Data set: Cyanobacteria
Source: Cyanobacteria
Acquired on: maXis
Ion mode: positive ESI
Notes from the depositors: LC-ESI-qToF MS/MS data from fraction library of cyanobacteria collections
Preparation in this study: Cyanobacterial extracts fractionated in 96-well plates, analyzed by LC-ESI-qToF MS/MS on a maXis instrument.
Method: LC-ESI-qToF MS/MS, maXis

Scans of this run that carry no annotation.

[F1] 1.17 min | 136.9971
peak_mz	RA
89.979	80
90.005	76
97.994	243
100.938	65
106.998	286
108.989	76
116.005	999
116.968	55
117.004	56
118.001	76
119.006	46
120.866	50
125.010	256
125.032	48
134.976	135

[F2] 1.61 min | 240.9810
peak_mz	RA
110.976	84
111.983	81
134.919	67
134.977	80
162.943	67
162.973	999
164.964	64
171.117	77
176.983	74
179.020	69
180.982	533
181.987	106
182.991	60
186.973	75
190.058	84
197.153	77
198.994	100
201.071	67
204.012	90
207.150	78
227.151	78
228.954	80

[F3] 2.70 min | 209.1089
peak_mz	RA
96.990	321
117.037	358
125.984	314
151.071	543
162.971	327
163.037	327
163.073	314
167.039	333
167.971	339
168.954	345
168.986	463
171.910	345
178.076	345
186.966	999
187.114	327
188.017	321
191.105	438
193.111	327
197.053	351
207.056	345
207.097	512
207.170	321

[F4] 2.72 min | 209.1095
peak_mz	RA
121.063	382
124.990	390
136.043	366
142.942	414
143.986	398
149.057	366
151.075	707
162.046	495
163.078	430
168.992	569
174.056	495
176.980	455
178.047	455
186.961	699
191.067	471
191.100	999
193.079	390
194.080	382
196.062	471
197.097	422
199.079	950
207.182	447

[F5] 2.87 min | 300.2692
peak_mz	RA
101.014	461
123.084	469
157.122	415
162.973	438
169.063	699
175.142	453
179.073	630
188.047	453
207.039	500
209.149	523
219.099	999
220.100	761
221.107	691
222.147	523
223.091	615
227.115	423
257.248	753
261.119	492
262.178	561
263.727	415
275.202	415
282.185	430

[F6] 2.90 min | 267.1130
peak_mz	RA
119.024	453
125.097	342
129.055	335
131.087	355
132.994	348
149.065	362
163.027	381
189.091	545
193.086	368
201.128	565
204.965	374
207.099	473
209.155	335
224.075	427
225.104	335
233.123	342
237.112	348
247.130	512
249.110	637
249.151	545
265.136	999
265.170	460

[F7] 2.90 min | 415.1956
peak_mz	RA
120.092	110
123.081	98
133.093	107
153.025	101
188.066	114
191.071	94
193.102	100
219.099	999
220.102	236
221.107	101
223.094	136
232.092	187
237.107	166
251.124	119
253.143	91
266.088	98
285.084	100
303.168	105
399.159	114
401.162	96
412.210	94
413.191	180

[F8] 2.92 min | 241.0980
peak_mz	RA
97.990	116
119.091	142
124.048	111
124.989	109
127.034	109
127.070	113
131.086	118
142.999	118
149.047	113
162.983	111
165.097	177
166.044	120
168.110	135
177.049	111
180.984	164
187.113	113
192.975	129
194.055	111
210.068	113
229.083	118
239.163	129
241.102	999

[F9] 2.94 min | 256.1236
peak_mz	RA
113.061	636
118.090	766
136.052	636
140.964	623
143.070	610
151.029	688
154.041	727
165.030	610
165.130	623
179.041	999
195.115	610
197.982	701
199.027	727
201.780	675
203.094	597
204.085	636
210.079	675
211.159	649
224.113	999
235.047	805
240.020	636
249.042	636

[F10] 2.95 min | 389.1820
peak_mz	RA
109.065	219
131.049	223
131.089	219
133.103	212
142.079	223
147.074	219
148.996	198
150.954	277
175.081	208
196.084	273
203.007	201
215.100	208
242.121	255
245.116	295
249.159	273
253.111	198
273.173	277
311.094	223
319.145	241
345.169	277
371.188	284
387.176	999

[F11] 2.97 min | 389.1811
peak_mz	RA
146.103	223
147.079	284
163.078	227
167.039	219
180.089	211
201.085	219
205.087	227
211.139	269
221.117	254
231.122	223
237.115	219
241.045	238
287.128	315
296.176	215
305.135	338
314.174	242
317.136	269
337.133	227
355.186	246
374.210	300
379.162	234
387.178	999

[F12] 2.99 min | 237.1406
peak_mz	RA
105.068	631
107.086	518
119.087	528
131.087	594
136.087	547
137.058	791
139.082	528
143.044	518
151.032	518
153.047	763
158.056	773
163.074	980
175.153	575
177.125	566
181.087	763
183.031	886
189.126	660
215.071	528
219.096	594
219.135	999
221.052	594
235.125	660
